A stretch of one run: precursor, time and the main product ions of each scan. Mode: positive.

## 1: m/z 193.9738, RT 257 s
135.0440 100
58.0658 25
107.0493 19

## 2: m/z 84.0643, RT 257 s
56.0502 100

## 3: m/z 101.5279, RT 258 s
56.9655 100
79.0183 52
70.0131 18
88.0235 15

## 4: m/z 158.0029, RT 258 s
125.0025 100
97.0079 76
106.9921 60
78.9975 25
148.0183 13
130.0078 11
56.9655 6
120.0235 6
112.1125 4

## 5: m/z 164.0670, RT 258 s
100.0247 100
141.0246 32
118.0350 22
123.0404 18
82.0143 18
140.9823 7
140.0294 6

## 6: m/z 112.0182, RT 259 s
77.0133 100
89.0024 72
98.0078 51
56.9655 51
86.0184 38
68.0080 24
61.0403 11
71.8783 9
59.9906 6

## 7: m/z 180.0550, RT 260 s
56.9655 100
97.9916 30
174.9849 17
116.0020 15

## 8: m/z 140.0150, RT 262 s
74.0969 100
56.9655 31
116.9652 12
114.0893 11
116.9729 5

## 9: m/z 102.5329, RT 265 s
56.9655 100
79.0183 46
88.0235 19
70.0131 11

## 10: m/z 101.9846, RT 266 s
56.9655 100
79.0183 56
88.0235 23
70.0131 16

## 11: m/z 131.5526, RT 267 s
122.0193 100
99.0035 57
86.0968 54
97.0079 12
78.9976 6
80.9930 5

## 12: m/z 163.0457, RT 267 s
140.0297 100
163.0456 55
139.9820 33
105.0337 26
116.9663 18
80.9455 9
122.0190 7
138.0337 6
84.9601 5

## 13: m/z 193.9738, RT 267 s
135.0440 100
58.0658 25
107.0494 18

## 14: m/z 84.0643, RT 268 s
56.0502 100

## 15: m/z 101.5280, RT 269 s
56.9654 100
79.0183 51
70.0131 17
88.0235 15

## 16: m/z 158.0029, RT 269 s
125.0025 100
97.0079 67
106.9921 55
78.9976 23
148.0183 13
130.0080 12
120.0237 7
56.9655 5
112.1124 5
112.0757 5

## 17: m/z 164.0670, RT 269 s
100.0246 100
141.0246 34
118.0350 26
82.0141 18
123.0404 17
140.9823 10
140.0297 5

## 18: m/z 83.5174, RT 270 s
56.0501 100
55.0550 19
75.9583 15

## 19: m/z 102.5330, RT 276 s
56.9655 100
79.0183 40
88.0234 22
70.0131 12

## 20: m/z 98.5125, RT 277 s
56.9655 100

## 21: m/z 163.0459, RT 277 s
140.0298 100
163.0458 58
139.9821 24
116.9664 15
80.9455 8
105.0337 7
138.0341 7
122.0194 5
84.9599 5

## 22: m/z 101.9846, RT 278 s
56.9655 100
79.0184 55
88.0236 26
70.0132 14

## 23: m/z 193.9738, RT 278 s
135.0440 100
58.0658 27
107.0494 18

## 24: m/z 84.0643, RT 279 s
56.0502 100

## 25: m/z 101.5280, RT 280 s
56.9654 100
79.0183 52
70.0131 19
88.0235 16

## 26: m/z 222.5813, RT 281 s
176.9804 100
199.9964 79
56.9655 17
194.9911 14
202.0386 12
188.0229 11
103.0069 9
181.9859 8
158.9695 7
54.0345 7
184.0281 6
174.9848 4
121.0172 4

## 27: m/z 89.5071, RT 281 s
72.0813 100
61.0291 18
72.0449 10

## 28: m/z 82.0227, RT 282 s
56.9655 100
67.5104 15
76.5155 5

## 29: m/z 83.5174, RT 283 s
56.0502 100
56.1360 16
59.8943 16

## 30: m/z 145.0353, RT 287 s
122.0193 100
145.0351 12
97.0079 10
78.9976 7
60.9871 5
104.0087 4

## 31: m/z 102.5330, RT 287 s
56.9655 100
79.0184 37
88.0236 23
70.0131 17

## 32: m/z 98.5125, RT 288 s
56.9655 100

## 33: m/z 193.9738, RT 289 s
135.0439 100
58.0658 26
107.0493 18

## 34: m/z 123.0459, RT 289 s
88.0235 100
79.0184 95
100.0247 87
56.9655 73
80.0499 32
95.0494 30
96.0444 25

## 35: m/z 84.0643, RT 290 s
56.0502 100
67.0547 5

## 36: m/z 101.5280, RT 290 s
56.9655 100
79.0183 49
70.0131 18
88.0235 15

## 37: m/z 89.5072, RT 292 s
72.0813 100
61.0291 15
72.0449 6
70.0658 5

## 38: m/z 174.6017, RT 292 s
84.9601 100
92.9500 39
113.9637 22
58.9612 19
122.0192 15
99.9874 15
141.9586 14
102.9704 14
159.9688 13
151.0180 13
56.9655 12
150.0144 11
117.9979 11
125.9863 9
99.0036 9
148.0877 7
143.9966 6
123.0227 6

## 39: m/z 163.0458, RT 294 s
140.0297 100
163.0457 54
139.9819 20
116.9663 15
138.0340 8
122.0191 6
80.9456 6
84.9601 5
105.0340 5

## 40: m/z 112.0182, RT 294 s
77.0134 100
89.0022 57
56.9655 52
98.0076 45
86.0185 38
68.0081 21
61.0403 20
100.0290 8
102.9434 6
91.0238 6

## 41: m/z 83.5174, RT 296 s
56.0503 100
59.1559 18
75.0527 16

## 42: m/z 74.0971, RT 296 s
74.0970 100
56.0502 25
57.0342 11
57.0706 4
71.2847 1

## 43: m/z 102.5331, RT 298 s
56.9655 100
79.0184 45
88.0235 17
70.0131 11

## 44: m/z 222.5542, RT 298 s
176.9804 100
199.9964 74
194.9911 14
56.9655 11
181.9857 8
158.9697 6
174.9850 5
97.9917 4

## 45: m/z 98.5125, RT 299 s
56.9655 100

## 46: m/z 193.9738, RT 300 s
135.0440 100
58.0658 26
107.0493 17

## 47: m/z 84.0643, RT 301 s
56.0502 100

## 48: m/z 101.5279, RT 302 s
56.9655 100
79.0184 51
70.0131 17
88.0236 16

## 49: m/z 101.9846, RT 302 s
56.9655 100
79.0184 50
88.0235 23
70.0132 16

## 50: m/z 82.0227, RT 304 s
56.9655 100
72.0734 5
79.0184 4

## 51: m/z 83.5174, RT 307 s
56.0502 100
71.5828 87
78.3302 55
60.8443 51
52.6773 47
56.5574 47
52.8595 46
54.0819 43

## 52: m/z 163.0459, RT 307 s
140.0297 100
163.0457 55
139.9820 23
116.9663 11
80.9454 8
122.0191 8
105.0337 8
138.0341 7
129.0622 7
57.0707 6
120.0569 5
156.0326 5
84.9602 5
56.9655 4

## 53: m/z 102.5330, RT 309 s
56.9655 100
79.0183 48
88.0235 20
70.0129 12

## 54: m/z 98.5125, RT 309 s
56.9655 100

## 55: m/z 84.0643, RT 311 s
56.0502 100

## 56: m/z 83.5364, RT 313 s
56.0501 100
55.0551 27
79.9719 25
68.9704 22

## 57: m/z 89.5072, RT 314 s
72.0813 100
72.0449 11
61.0290 11
70.0657 6

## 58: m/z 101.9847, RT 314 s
56.9655 100
79.0184 49
88.0236 22
70.0131 12

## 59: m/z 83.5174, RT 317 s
56.0502 100
71.5876 39
77.6752 21
54.6071 20
50.8250 18

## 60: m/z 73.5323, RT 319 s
56.0502 100
57.0342 53
70.2534 33
56.8701 7

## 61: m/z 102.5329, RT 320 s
56.9655 100
79.0184 40
88.0236 15
70.0132 8
70.8856 6

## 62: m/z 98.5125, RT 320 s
56.9655 100

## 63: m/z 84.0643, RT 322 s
56.0502 100

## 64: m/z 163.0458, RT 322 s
140.0297 100
163.0456 56
139.9821 17
116.9663 7
138.0339 6
122.0189 6
84.9601 5

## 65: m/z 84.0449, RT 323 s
84.0448 100
56.0502 21

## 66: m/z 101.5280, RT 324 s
56.9655 100
79.0183 52
70.0131 17
88.0235 17

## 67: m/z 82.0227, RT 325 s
56.9655 100
67.5105 17
58.5052 7
76.5157 5
71.3155 5

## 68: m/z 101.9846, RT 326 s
56.9655 100
79.0184 50
88.0235 26
70.0131 12

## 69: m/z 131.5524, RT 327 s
122.0193 100
86.0968 65
99.0036 50
97.0079 13
78.9976 6
80.9931 4

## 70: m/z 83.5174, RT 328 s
70.4285 100
56.0502 76
70.4249 70
72.4914 30

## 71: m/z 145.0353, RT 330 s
122.0193 100
145.0351 14
97.0079 11
121.9662 7
78.9976 6
104.0089 4

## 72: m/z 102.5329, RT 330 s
56.9655 100
79.0184 30
88.0235 17
70.0130 11

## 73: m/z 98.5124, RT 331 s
56.9655 100

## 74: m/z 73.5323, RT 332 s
56.0502 100
57.0343 58
57.0704 9
55.0550 9
67.7747 8
51.1983 8
65.5402 7

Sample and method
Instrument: Q Exactive Plus
Study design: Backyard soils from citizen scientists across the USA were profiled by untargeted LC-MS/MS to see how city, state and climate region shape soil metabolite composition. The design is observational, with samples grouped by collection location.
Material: backyard soil
Extract: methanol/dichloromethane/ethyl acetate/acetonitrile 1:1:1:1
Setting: city: La Crosse
Method: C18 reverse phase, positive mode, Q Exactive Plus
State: WI
Project: Universtiy of Oklahoma USA soils 2019
Repository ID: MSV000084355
